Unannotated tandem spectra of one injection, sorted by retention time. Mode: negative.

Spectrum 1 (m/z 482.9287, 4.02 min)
59.0137:3
89.0247:100
90.0258:2
91.0258:2
132.9456:3
156.9910:10
158.9886:3
186.9980:42
188.0043:2
188.9959:14
222.9426:2
224.9591:4
322.9236:3

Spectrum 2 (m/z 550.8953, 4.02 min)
59.0147:18
156.9893:100
157.9944:2
158.9903:19
254.9671:3
256.9589:1

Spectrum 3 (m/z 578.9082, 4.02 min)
59.0137:2
89.0234:44
156.9910:21
158.9886:2
186.9999:100
188.0062:1
254.9604:2
284.9785:4
382.9586:1

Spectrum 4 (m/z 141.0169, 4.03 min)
59.0169:100

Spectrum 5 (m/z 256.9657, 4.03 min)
59.0137:100
61.0209:3

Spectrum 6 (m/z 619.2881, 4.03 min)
59.0137:4
152.9922:4
156.9910:100
241.0060:4
254.9671:2
303.2398:6
315.0486:3
333.0540:1
439.2210:3
617.3496:1

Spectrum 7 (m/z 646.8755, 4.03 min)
59.0147:7
156.9910:100
157.9926:1
254.9648:18
303.2252:2
352.9442:14
619.2817:5

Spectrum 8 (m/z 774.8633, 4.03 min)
89.0247:15
156.9893:39
158.9850:4
186.9999:100
244.1904:1
254.9716:12
256.9543:1
256.9656:3
284.9785:39
352.9389:16
354.9083:1
354.9242:3
354.9427:8
382.9476:88
392.8576:3
392.8827:3
450.9212:4
452.8836:1
480.9290:24
481.9249:1
490.8247:1
490.8403:1
578.9240:1
745.4832:1

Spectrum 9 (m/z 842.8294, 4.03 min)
59.0104:1
59.0169:2
89.0260:3
156.9875:50
157.9944:1
187.0038:15
204.9707:1
254.1645:1
254.9604:25
255.9598:1
284.9833:3
350.9829:1
351.8311:1
352.9442:100
353.9481:3
382.9476:3
450.9122:76
451.9153:2
480.9136:2
480.9414:1
490.8310:1
518.6623:1
548.7972:1
548.8960:12
548.9256:2
549.8873:1
586.8384:1
646.8672:2

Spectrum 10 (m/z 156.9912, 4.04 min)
59.0180:100

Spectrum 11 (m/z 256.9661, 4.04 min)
58.8357:1
59.0137:100
61.0176:2

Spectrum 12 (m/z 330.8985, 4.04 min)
59.0169:100
74.0170:15
100.0031:44
113.0643:15
123.0546:44
132.9456:44
134.9443:74
155.0797:15
167.0505:15
185.0509:44
187.0653:30
199.0653:30

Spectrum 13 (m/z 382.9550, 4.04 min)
59.0147:2
89.0247:100
187.0019:2

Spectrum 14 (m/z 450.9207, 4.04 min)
59.0137:59
89.0247:3
156.9911:100
157.9962:1

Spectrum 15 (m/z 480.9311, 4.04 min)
59.0147:9
89.0247:100
156.9893:30
187.0000:37

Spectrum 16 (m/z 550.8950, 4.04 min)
59.0169:13
89.0234:8
156.9911:100
157.9927:2
158.9868:17
187.0000:7
254.9626:2
256.9679:1

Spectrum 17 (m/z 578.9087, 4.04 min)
59.0158:3
89.0247:44
156.9928:41
158.9904:3
187.0000:100
254.9649:1
284.9810:2

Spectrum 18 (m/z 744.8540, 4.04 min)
59.0147:6
156.9893:96
157.9997:1
241.0105:2
254.9694:31
283.2638:3
315.0462:2
352.9417:100
353.9508:2
419.2519:2
450.9243:16
599.3182:32
600.3128:3

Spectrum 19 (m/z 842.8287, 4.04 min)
59.0169:2
156.9911:65
158.9921:3
254.9671:22
256.9612:2
351.8312:2
352.9443:100
353.9402:2
354.9402:5
392.8716:2
449.5051:2
450.9243:47
452.9017:2
490.8466:2
490.8809:2
548.8994:19
548.9422:2
549.9006:2
599.3286:2
646.8746:2

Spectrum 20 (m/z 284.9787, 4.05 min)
43.0193:2
59.0158:3
89.0247:100

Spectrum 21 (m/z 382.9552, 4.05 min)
59.0126:2
89.0247:100
187.0057:1

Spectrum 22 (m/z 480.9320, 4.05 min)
59.0147:3
89.0261:100
156.9911:8
187.0000:45

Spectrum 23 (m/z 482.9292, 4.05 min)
59.0169:2
89.0234:100
90.0298:1
91.0299:6
156.9893:5
158.9904:1
187.0000:49
188.9959:12
222.9363:1
224.9529:2

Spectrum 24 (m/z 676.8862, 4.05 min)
59.0115:2
89.0234:25
152.9939:2
156.9875:22
187.0019:100
187.9985:1
241.0170:1
254.9671:6
281.2572:6
284.9833:9
315.0487:2
352.9443:3
382.7882:1
382.9504:22
417.2203:1
417.2404:2
480.9322:1
597.3007:40
598.3005:4

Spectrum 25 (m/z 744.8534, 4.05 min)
59.0126:6
156.9893:100
254.9649:35
351.8285:1
352.9417:80
353.9508:2
392.8689:3
450.9093:16
490.8528:1
597.2939:1

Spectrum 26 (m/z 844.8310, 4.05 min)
59.0137:3
156.9893:72
157.9944:2
158.9904:6
254.9694:35
256.9634:7
351.8338:3
352.9047:2
352.9443:100
353.9455:6
354.9428:35
355.9336:2
392.8689:4
450.9302:34
451.9244:3
452.9136:29
490.8435:4
548.8829:4
550.8434:2
550.8863:5
588.8281:10
648.8560:2
648.8917:2
686.8092:3

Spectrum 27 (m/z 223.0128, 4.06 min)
74.0217:100
149.0019:100

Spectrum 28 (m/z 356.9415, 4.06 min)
59.0147:100
60.0174:3
61.0154:4
61.0253:3
114.9817:3
116.9792:1
156.9874:5
157.9890:1
158.9902:4
183.1119:1

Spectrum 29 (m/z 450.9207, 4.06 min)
59.0136:63
156.9909:100

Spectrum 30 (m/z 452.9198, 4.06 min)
59.0136:73
156.9909:100
157.9943:2
158.9867:23

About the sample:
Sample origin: Homo sapiens
Instrument: ABI Sciex 6600 TripleTOF
Preparation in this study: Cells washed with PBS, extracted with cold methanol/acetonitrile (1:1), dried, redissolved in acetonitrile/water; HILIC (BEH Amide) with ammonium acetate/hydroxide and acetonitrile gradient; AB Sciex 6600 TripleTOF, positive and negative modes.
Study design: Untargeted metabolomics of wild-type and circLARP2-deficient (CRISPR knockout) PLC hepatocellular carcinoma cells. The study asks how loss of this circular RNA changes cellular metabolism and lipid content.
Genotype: circLARP2 knockout
Strain: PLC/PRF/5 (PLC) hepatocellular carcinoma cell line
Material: Cultured cells
This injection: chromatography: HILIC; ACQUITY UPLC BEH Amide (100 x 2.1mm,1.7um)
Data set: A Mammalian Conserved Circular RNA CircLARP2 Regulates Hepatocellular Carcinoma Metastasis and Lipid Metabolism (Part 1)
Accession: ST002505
